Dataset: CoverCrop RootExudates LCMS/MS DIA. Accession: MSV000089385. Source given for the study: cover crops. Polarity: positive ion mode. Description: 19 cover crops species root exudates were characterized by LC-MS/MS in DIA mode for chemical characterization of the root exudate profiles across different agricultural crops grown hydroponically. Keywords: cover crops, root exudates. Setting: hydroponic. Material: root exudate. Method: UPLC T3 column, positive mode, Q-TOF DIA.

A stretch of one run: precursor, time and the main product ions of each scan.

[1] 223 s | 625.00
{91.055 228; 97.066 295; 112.113 215; 120.081 619; 123.082 226; 135.081 238; 270.207 251; 303.143 286; 347.168 306; 477.232 218; 493.300 410; 505.300 266; 506.331 1000; 507.334 250}

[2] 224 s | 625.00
{91.055 221; 97.065 306; 112.113 209; 120.081 498; 135.081 248; 270.207 255; 289.163 207; 303.143 211; 347.169 331; 477.233 215; 493.300 439; 505.300 227; 506.331 1000; 507.335 250}

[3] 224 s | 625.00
{91.055 145; 97.066 159; 112.113 131; 120.081 256; 122.097 116; 123.082 124; 135.081 149; 270.206 124; 289.164 115; 347.169 225; 361.147 130; 493.300 265; 506.332 1000; 507.335 252}

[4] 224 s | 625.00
{91.055 114; 112.113 104; 120.081 148; 122.097 96; 123.082 110; 135.081 128; 265.106 90; 279.096 102; 347.169 205; 361.148 101; 477.231 102; 493.300 159; 506.332 1000; 507.335 246}

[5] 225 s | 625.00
{91.055 126; 112.113 106; 120.081 118; 122.097 101; 123.081 115; 135.081 130; 347.169 256; 363.198 96; 477.232 130; 493.301 133; 505.300 97; 506.332 1000; 507.335 267; 621.238 105}

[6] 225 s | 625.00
{91.055 186; 112.113 165; 120.081 186; 122.096 137; 123.082 180; 135.081 158; 279.096 136; 347.169 445; 363.199 146; 477.231 202; 493.302 172; 505.299 138; 506.332 1000; 507.334 257}

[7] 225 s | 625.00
{91.054 332; 112.112 303; 120.080 347; 122.097 304; 123.081 375; 135.081 306; 136.077 271; 347.169 889; 361.148 259; 421.278 258; 477.232 539; 493.301 352; 506.330 1000; 507.333 251}

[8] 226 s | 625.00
{91.055 417; 112.113 408; 120.081 436; 122.097 413; 123.081 455; 135.082 417; 279.095 379; 319.173 366; 333.188 410; 347.168 1000; 361.148 384; 477.231 747; 493.301 491; 506.331 542}

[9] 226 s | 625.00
{91.055 500; 112.113 458; 120.081 473; 122.097 503; 123.082 559; 135.081 431; 201.047 390; 279.095 380; 319.173 442; 333.188 624; 347.169 1000; 451.216 441; 477.231 790; 493.300 570}

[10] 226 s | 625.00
{91.055 465; 112.112 456; 120.081 551; 122.097 675; 123.082 557; 135.081 422; 152.066 411; 184.074 465; 333.189 872; 347.168 1000; 361.150 392; 451.216 496; 477.231 493; 493.299 543}

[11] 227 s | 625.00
{91.054 404; 112.113 400; 120.081 489; 122.097 702; 123.081 449; 135.081 450; 152.065 423; 184.074 414; 279.096 397; 333.189 862; 347.168 1000; 437.235 442; 451.216 578; 493.301 537}

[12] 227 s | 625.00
{91.055 412; 112.113 376; 120.081 436; 122.097 706; 123.081 454; 135.081 381; 136.076 322; 184.074 318; 333.189 835; 347.169 1000; 361.148 335; 437.236 942; 451.215 686; 493.301 655}

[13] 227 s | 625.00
{91.055 198; 112.113 198; 120.080 213; 122.097 304; 123.081 244; 136.077 187; 152.064 182; 333.189 395; 347.168 474; 361.148 184; 437.236 1000; 438.240 192; 451.216 425; 493.300 508}

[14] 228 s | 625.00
{91.055 116; 112.112 103; 120.081 145; 122.097 160; 123.081 152; 135.081 108; 279.096 110; 333.189 238; 347.168 310; 361.148 112; 437.236 1000; 438.240 208; 451.216 301; 493.300 394}

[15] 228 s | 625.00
{91.055 73; 120.081 85; 122.097 102; 123.082 104; 280.228 67; 298.238 68; 333.190 212; 347.169 248; 361.148 66; 437.237 1000; 438.240 190; 451.217 208; 453.213 71; 493.300 225}

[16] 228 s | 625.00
{91.055 54; 112.112 50; 120.081 71; 122.097 67; 123.082 80; 133.087 52; 333.189 224; 347.169 198; 393.202 55; 437.237 1000; 438.240 195; 451.215 142; 453.211 66; 493.300 127}

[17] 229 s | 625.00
{91.055 51; 120.081 65; 122.097 53; 123.081 60; 133.087 50; 333.189 224; 334.193 46; 347.169 128; 393.202 48; 437.237 1000; 438.240 191; 451.216 112; 453.211 64; 493.300 84}

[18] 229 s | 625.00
{91.055 48; 120.081 58; 122.097 48; 123.082 52; 133.088 47; 136.076 46; 137.085 54; 333.189 153; 347.168 64; 437.236 1000; 438.240 204; 451.216 102; 453.211 66; 493.300 73}

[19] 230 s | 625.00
{108.082 50; 120.081 53; 122.097 75; 133.087 46; 136.076 69; 137.085 119; 222.149 90; 236.166 39; 253.141 41; 437.236 1000; 438.240 187; 451.216 87; 453.211 64; 505.300 47}

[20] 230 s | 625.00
{108.081 50; 120.080 58; 122.097 83; 133.087 43; 135.081 40; 136.076 77; 137.085 127; 222.149 103; 253.141 55; 437.236 1000; 438.240 195; 451.216 81; 453.210 62; 505.300 40}

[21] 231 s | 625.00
{108.081 38; 120.082 46; 122.097 54; 133.088 43; 136.076 62; 137.084 109; 222.150 89; 253.142 59; 393.202 39; 437.237 1000; 438.240 194; 451.216 76; 453.211 65; 507.317 43}

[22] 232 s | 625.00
{108.081 45; 120.081 44; 133.087 41; 135.081 35; 136.076 76; 137.084 177; 222.149 140; 437.236 1000; 437.448 37; 438.240 188; 439.242 36; 451.216 106; 453.211 68; 507.316 55}

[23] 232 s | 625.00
{91.055 75; 108.081 95; 120.081 104; 135.081 77; 136.076 134; 137.084 315; 222.149 244; 347.168 84; 437.236 1000; 438.239 192; 451.215 121; 453.210 65; 507.315 138; 619.415 63}

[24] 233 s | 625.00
{91.055 223; 108.081 165; 120.080 310; 123.081 164; 135.081 189; 136.076 259; 137.085 466; 222.149 377; 347.168 270; 437.236 1000; 438.239 210; 451.215 158; 507.315 437; 619.415 198}

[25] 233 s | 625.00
{91.054 466; 120.080 697; 122.096 308; 123.082 344; 135.080 338; 136.076 323; 137.085 498; 222.149 423; 279.097 276; 347.168 610; 395.216 360; 437.235 643; 507.315 1000; 619.414 454}

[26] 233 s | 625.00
{77.039 239; 91.055 410; 120.081 585; 122.097 237; 123.082 282; 135.081 298; 136.076 234; 347.168 399; 395.216 320; 437.236 207; 505.301 249; 507.316 1000; 508.319 264; 619.416 446}

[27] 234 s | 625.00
{77.039 245; 91.055 393; 112.113 205; 120.081 464; 122.098 220; 123.081 247; 135.081 310; 347.168 278; 395.216 314; 449.199 224; 505.300 239; 507.316 1000; 508.318 252; 619.415 449}

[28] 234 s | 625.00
{77.039 220; 91.055 320; 112.112 159; 115.055 174; 120.081 340; 122.097 167; 123.081 198; 135.082 287; 341.245 168; 395.217 307; 449.201 202; 507.316 1000; 508.319 249; 619.416 437}

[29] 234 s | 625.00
{77.039 148; 91.055 244; 120.080 221; 122.097 141; 123.082 174; 135.081 195; 184.133 147; 259.163 133; 341.244 195; 395.216 286; 507.316 1000; 508.318 250; 584.441 135; 619.416 378}

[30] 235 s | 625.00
{91.054 170; 105.034 107; 112.113 99; 120.081 132; 122.096 108; 123.081 128; 135.081 128; 184.133 114; 341.244 159; 395.216 202; 507.316 1000; 508.318 267; 521.257 114; 619.416 295}

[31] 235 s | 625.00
{91.055 153; 105.034 98; 112.113 86; 120.081 95; 122.097 97; 123.081 112; 135.080 90; 268.135 88; 341.244 87; 395.216 200; 507.316 1000; 508.319 260; 521.259 96; 619.416 261}

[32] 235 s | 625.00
{77.039 90; 91.055 168; 112.113 89; 114.091 90; 120.081 103; 122.097 110; 123.082 117; 135.081 92; 395.215 296; 507.316 1000; 508.319 248; 521.259 97; 619.416 297; 620.418 87}

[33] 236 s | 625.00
{91.054 238; 114.092 129; 122.097 110; 123.082 135; 162.128 129; 347.168 116; 395.216 483; 396.217 112; 507.316 1000; 508.319 258; 521.257 116; 584.439 113; 619.416 432; 620.419 131}

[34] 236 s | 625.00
{91.054 266; 114.092 145; 122.097 130; 123.082 133; 162.128 181; 347.168 155; 395.215 639; 396.219 135; 507.316 1000; 508.319 253; 521.260 135; 584.439 142; 619.416 646; 620.419 208}

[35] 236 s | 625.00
{91.054 235; 114.092 148; 123.082 153; 162.128 223; 347.168 187; 395.216 633; 396.219 144; 447.185 159; 507.316 1000; 508.319 254; 521.259 155; 584.439 142; 619.417 797; 620.419 254}

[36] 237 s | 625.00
{91.055 194; 114.092 125; 120.081 119; 123.081 136; 162.128 232; 216.067 148; 347.168 177; 391.193 122; 395.216 459; 507.316 1000; 508.319 253; 521.258 172; 619.416 672; 620.419 225}

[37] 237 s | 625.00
{91.055 146; 123.081 113; 162.128 220; 184.074 130; 216.066 124; 333.189 146; 347.168 180; 391.195 113; 395.216 289; 507.316 1000; 508.319 264; 521.257 188; 619.416 536; 620.419 173}

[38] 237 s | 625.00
{91.055 107; 123.081 96; 162.128 196; 184.074 109; 333.189 186; 347.168 158; 391.194 105; 395.216 195; 405.175 94; 507.316 1000; 508.319 262; 521.258 153; 619.417 412; 620.419 136}

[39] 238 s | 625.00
{91.055 83; 123.081 72; 162.129 130; 184.074 76; 333.189 208; 347.168 137; 391.194 91; 395.216 156; 405.175 100; 507.316 1000; 508.320 260; 521.258 88; 619.417 388; 620.419 127}

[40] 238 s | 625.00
{91.055 72; 114.091 70; 123.081 62; 162.128 84; 320.222 76; 333.189 206; 347.168 165; 391.195 83; 395.216 160; 405.175 94; 507.316 1000; 508.319 260; 619.416 336; 620.419 114}

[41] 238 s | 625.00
{91.055 81; 114.092 75; 120.081 62; 123.081 69; 320.223 62; 333.189 221; 347.168 216; 391.194 104; 395.216 198; 405.175 98; 507.316 1000; 508.319 250; 619.416 282; 620.419 98}

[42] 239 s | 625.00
{91.055 78; 114.092 72; 123.082 62; 333.189 233; 347.169 248; 391.194 148; 395.216 218; 405.175 108; 481.262 115; 495.243 67; 507.316 1000; 508.319 248; 619.416 263; 620.419 87}

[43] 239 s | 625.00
{91.055 93; 105.034 73; 112.113 80; 333.189 331; 347.169 306; 391.194 225; 395.216 277; 405.174 118; 481.262 301; 495.242 112; 507.316 1000; 508.319 241; 619.416 279; 620.419 93}

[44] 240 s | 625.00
{91.055 88; 105.034 110; 333.189 520; 347.169 314; 391.195 270; 395.216 337; 405.175 128; 481.263 667; 482.266 144; 495.242 160; 507.316 1000; 508.319 252; 619.417 320; 620.419 107}

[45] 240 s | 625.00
{105.034 122; 333.189 513; 334.193 88; 347.169 228; 391.195 212; 395.216 252; 405.174 83; 481.263 865; 482.266 183; 495.242 150; 507.316 1000; 508.319 249; 619.417 326; 620.419 106}

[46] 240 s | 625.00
{103.054 68; 105.034 106; 122.097 78; 333.189 310; 347.168 139; 391.195 142; 395.216 130; 481.263 833; 482.267 173; 495.242 106; 507.316 1000; 508.320 264; 619.416 296; 620.420 97}

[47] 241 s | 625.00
{105.034 104; 122.097 84; 333.190 188; 347.169 120; 361.149 76; 377.215 70; 391.195 106; 481.263 841; 482.267 171; 495.243 93; 507.316 1000; 508.320 257; 619.417 289; 620.420 96}

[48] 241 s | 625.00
{103.055 86; 105.034 96; 122.097 96; 333.189 120; 347.169 136; 377.215 94; 391.195 103; 481.263 1000; 482.267 211; 495.243 95; 507.317 988; 508.320 247; 619.417 321; 620.419 101}

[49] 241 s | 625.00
{103.054 86; 105.034 69; 122.097 96; 333.189 74; 347.168 135; 377.215 93; 391.194 97; 481.262 1000; 482.266 208; 495.242 89; 507.316 759; 508.319 186; 619.416 318; 620.420 110}

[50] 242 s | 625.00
{103.055 90; 122.097 107; 333.189 76; 347.168 143; 377.215 99; 391.194 123; 481.263 1000; 482.266 202; 495.243 86; 497.237 72; 507.316 646; 508.318 165; 619.416 336; 620.420 110}

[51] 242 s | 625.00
{103.055 85; 122.097 100; 333.188 107; 347.169 140; 377.215 107; 391.194 169; 481.262 1000; 482.266 205; 495.242 79; 497.237 77; 507.316 606; 508.319 158; 619.416 327; 620.419 107}

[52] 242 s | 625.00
{122.097 74; 333.189 102; 336.227 70; 347.168 80; 377.215 112; 391.195 150; 481.263 1000; 482.266 211; 495.242 59; 497.237 71; 507.316 416; 508.319 110; 619.416 268; 620.419 87}

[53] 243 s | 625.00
{122.097 47; 133.087 48; 333.189 65; 336.227 49; 377.215 102; 391.195 81; 481.262 1000; 482.266 208; 495.242 48; 497.236 72; 507.316 235; 508.319 58; 619.416 191; 620.419 62}

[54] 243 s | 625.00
{122.097 53; 133.087 58; 321.096 44; 336.227 51; 377.215 106; 391.195 49; 481.263 1000; 482.266 191; 495.242 69; 497.236 87; 507.316 219; 508.319 55; 619.416 163; 620.419 51}

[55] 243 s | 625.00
{103.054 67; 122.097 78; 133.087 47; 270.150 47; 336.227 54; 377.215 84; 481.263 1000; 482.267 208; 495.242 89; 497.237 73; 507.316 260; 508.320 66; 619.416 134; 620.419 45}

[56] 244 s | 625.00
{103.055 151; 122.097 177; 131.050 64; 270.150 109; 336.227 94; 377.215 79; 481.263 1000; 482.266 196; 495.242 117; 497.238 73; 507.316 534; 508.319 136; 619.416 206; 620.420 68}

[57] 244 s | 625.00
{103.055 247; 107.050 83; 122.097 303; 131.050 113; 248.165 70; 270.150 183; 336.227 184; 481.263 787; 482.266 161; 495.243 118; 507.316 1000; 508.320 259; 619.417 368; 620.420 118}

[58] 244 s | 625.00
{103.055 208; 107.050 77; 114.092 85; 122.097 272; 131.050 95; 248.165 127; 270.150 161; 336.227 286; 481.263 333; 507.316 1000; 508.319 259; 606.385 102; 619.416 443; 620.419 144}

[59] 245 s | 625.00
{91.055 146; 103.055 192; 114.092 176; 122.097 262; 248.166 261; 270.150 139; 336.227 729; 337.229 135; 481.263 173; 507.316 1000; 508.319 256; 606.385 159; 619.416 682; 620.418 213}

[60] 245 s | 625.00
{91.055 125; 114.092 188; 120.081 112; 122.097 147; 123.082 123; 248.165 290; 336.227 1000; 337.229 181; 494.285 118; 507.316 453; 508.319 113; 606.384 124; 619.415 597; 620.419 194}

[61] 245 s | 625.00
{91.055 128; 112.113 135; 114.092 191; 123.081 119; 248.165 376; 336.226 1000; 337.229 200; 391.195 133; 507.315 199; 517.227 115; 565.284 119; 606.384 122; 619.415 548; 620.419 162}

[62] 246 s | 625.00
{91.055 210; 112.113 223; 114.092 190; 123.082 172; 127.073 177; 248.165 588; 336.226 1000; 337.228 182; 391.195 210; 517.227 176; 565.284 175; 606.384 172; 619.415 613; 620.418 214}

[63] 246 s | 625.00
{91.055 351; 112.113 341; 127.073 364; 135.081 273; 248.165 890; 336.226 880; 391.194 381; 405.174 294; 517.227 312; 555.235 378; 565.285 320; 606.384 419; 619.415 1000; 620.418 327}

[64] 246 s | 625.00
{91.055 257; 112.113 201; 127.074 232; 135.081 216; 248.166 355; 336.226 251; 391.195 305; 405.174 205; 517.227 251; 555.236 299; 565.286 234; 606.385 338; 619.416 1000; 620.419 333}

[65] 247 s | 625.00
{91.055 171; 112.113 138; 115.055 146; 135.082 153; 184.074 131; 391.195 265; 405.174 168; 494.284 151; 517.226 238; 555.235 151; 565.287 155; 606.384 216; 619.417 1000; 620.419 347}

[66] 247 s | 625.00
{91.055 149; 115.055 135; 135.081 147; 184.074 122; 286.157 150; 349.113 183; 391.195 287; 405.173 134; 494.284 159; 517.226 306; 565.286 153; 606.385 180; 619.416 1000; 620.418 330}

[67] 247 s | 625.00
{91.055 178; 115.054 163; 135.081 197; 184.074 215; 286.156 253; 349.111 187; 380.186 162; 391.194 359; 494.284 197; 517.226 398; 565.285 252; 606.384 222; 619.415 1000; 620.418 339}

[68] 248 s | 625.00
{91.055 289; 112.113 246; 115.055 283; 135.081 340; 184.074 497; 286.156 510; 380.187 347; 391.195 491; 442.221 269; 517.226 385; 565.286 519; 606.385 383; 619.416 1000; 620.418 338}

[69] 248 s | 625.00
{91.055 494; 104.108 498; 112.113 457; 115.055 468; 120.081 461; 135.081 639; 184.074 1000; 286.156 960; 380.187 606; 391.195 577; 442.222 510; 565.285 952; 606.385 778; 619.414 836}

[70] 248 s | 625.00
{91.055 483; 104.107 423; 112.112 418; 115.054 470; 135.081 631; 184.075 767; 286.156 1000; 380.187 417; 391.194 453; 442.222 427; 461.274 450; 475.326 537; 565.285 719; 606.384 820}

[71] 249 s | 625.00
{91.055 449; 112.113 372; 115.054 450; 120.081 396; 123.082 418; 128.063 346; 135.081 577; 184.074 398; 286.156 1000; 391.194 408; 461.273 436; 475.325 570; 565.285 345; 606.384 784}

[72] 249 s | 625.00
{91.055 407; 107.050 343; 115.055 423; 120.081 357; 121.029 375; 130.051 367; 135.081 636; 189.092 389; 212.129 383; 286.156 1000; 391.195 416; 449.201 359; 475.325 547; 606.384 692}

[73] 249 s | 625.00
{91.054 384; 107.050 350; 115.054 416; 121.029 411; 128.063 390; 130.051 397; 135.081 621; 189.092 415; 212.130 388; 286.156 1000; 298.106 316; 391.195 385; 475.326 358; 606.384 488}

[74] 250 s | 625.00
{91.055 271; 107.050 280; 115.055 312; 121.029 388; 128.063 253; 130.051 352; 135.081 499; 189.092 287; 212.129 341; 286.156 1000; 298.106 325; 391.194 237; 525.288 550; 606.385 326}

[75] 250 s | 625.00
{91.055 176; 107.050 182; 115.055 238; 121.029 262; 130.052 211; 135.081 370; 212.129 194; 244.134 197; 286.156 1000; 287.158 182; 298.106 200; 525.289 793; 526.291 180; 539.269 189}

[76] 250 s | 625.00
{91.055 124; 115.055 165; 121.029 136; 135.081 243; 175.088 123; 244.134 158; 286.156 773; 287.160 147; 391.195 122; 435.221 132; 449.201 115; 525.289 1000; 526.292 217; 539.268 172}

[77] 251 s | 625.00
{91.054 81; 115.055 109; 120.081 78; 135.081 138; 244.134 87; 286.155 455; 287.159 88; 391.194 100; 435.220 101; 449.201 88; 525.289 1000; 526.292 222; 539.268 136; 541.264 83}

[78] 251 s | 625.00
{91.055 59; 115.055 72; 120.081 56; 133.089 59; 135.081 79; 286.156 203; 377.214 83; 391.195 96; 435.221 89; 449.200 78; 525.289 1000; 526.292 225; 539.267 97; 541.263 79}

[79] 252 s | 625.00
{112.113 49; 120.082 51; 133.088 49; 135.081 54; 286.156 90; 377.215 117; 391.195 105; 435.220 100; 449.201 68; 525.289 1000; 526.292 221; 539.269 87; 541.263 79; 620.400 51}

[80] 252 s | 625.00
{112.112 54; 120.081 52; 123.081 45; 135.081 45; 311.182 44; 377.214 141; 391.194 121; 435.221 135; 449.201 71; 525.289 1000; 526.292 222; 539.267 83; 541.263 87; 620.399 60}

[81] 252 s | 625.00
{112.113 49; 120.081 52; 123.082 49; 133.087 50; 311.184 55; 377.216 175; 391.195 144; 435.222 181; 449.200 77; 525.289 1000; 526.293 222; 539.269 84; 541.263 85; 620.401 76}

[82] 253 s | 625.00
{112.113 49; 120.081 53; 133.088 57; 135.082 57; 311.183 60; 377.216 178; 391.195 151; 435.221 172; 449.200 80; 525.289 1000; 526.293 222; 539.268 67; 541.263 82; 620.400 72}

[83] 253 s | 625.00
{133.088 56; 135.081 43; 311.183 46; 377.215 165; 391.194 110; 421.240 38; 435.220 101; 449.200 50; 525.289 1000; 526.293 228; 527.294 46; 539.268 49; 541.263 86; 620.400 67}

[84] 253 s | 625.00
{133.087 53; 135.081 36; 377.215 160; 391.195 85; 421.241 35; 435.221 57; 503.307 33; 525.289 1000; 525.521 37; 526.293 233; 527.294 47; 539.268 38; 541.263 82; 620.400 51}

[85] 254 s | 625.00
{133.087 53; 135.081 40; 377.215 193; 391.194 92; 421.241 41; 435.221 53; 503.307 35; 525.289 1000; 525.521 38; 526.292 226; 527.294 48; 539.268 57; 541.263 89; 620.399 71}

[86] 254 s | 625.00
{133.087 58; 135.081 56; 311.183 46; 377.215 249; 378.219 44; 391.194 145; 421.241 57; 435.221 85; 525.289 1000; 526.292 217; 527.294 46; 539.269 98; 541.264 83; 620.401 129}

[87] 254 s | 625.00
{135.081 127; 311.183 102; 377.215 418; 391.195 319; 405.176 76; 421.241 131; 435.221 208; 449.200 74; 525.289 1000; 526.292 224; 539.267 140; 541.263 87; 620.401 281; 621.403 83}

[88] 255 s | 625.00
{135.081 295; 311.183 242; 377.215 855; 391.194 898; 392.199 163; 405.175 197; 421.241 425; 435.221 463; 449.201 207; 525.289 1000; 526.292 221; 539.267 211; 620.400 670; 621.403 212}

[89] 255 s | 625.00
{135.081 331; 149.023 187; 311.183 213; 377.215 1000; 378.218 177; 391.194 990; 392.198 179; 405.175 188; 421.241 650; 435.220 419; 449.201 187; 525.289 341; 620.400 689; 621.403 212}

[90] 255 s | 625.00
{135.081 313; 149.024 221; 311.184 125; 377.215 1000; 378.219 175; 391.194 668; 392.198 120; 405.175 146; 421.241 557; 422.245 116; 435.221 284; 449.200 144; 620.400 528; 621.403 168}

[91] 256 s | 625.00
{112.112 106; 120.081 99; 135.081 329; 149.024 271; 365.122 217; 377.215 1000; 378.219 168; 391.194 479; 405.176 139; 421.241 377; 435.221 215; 449.200 120; 620.400 531; 621.402 176}
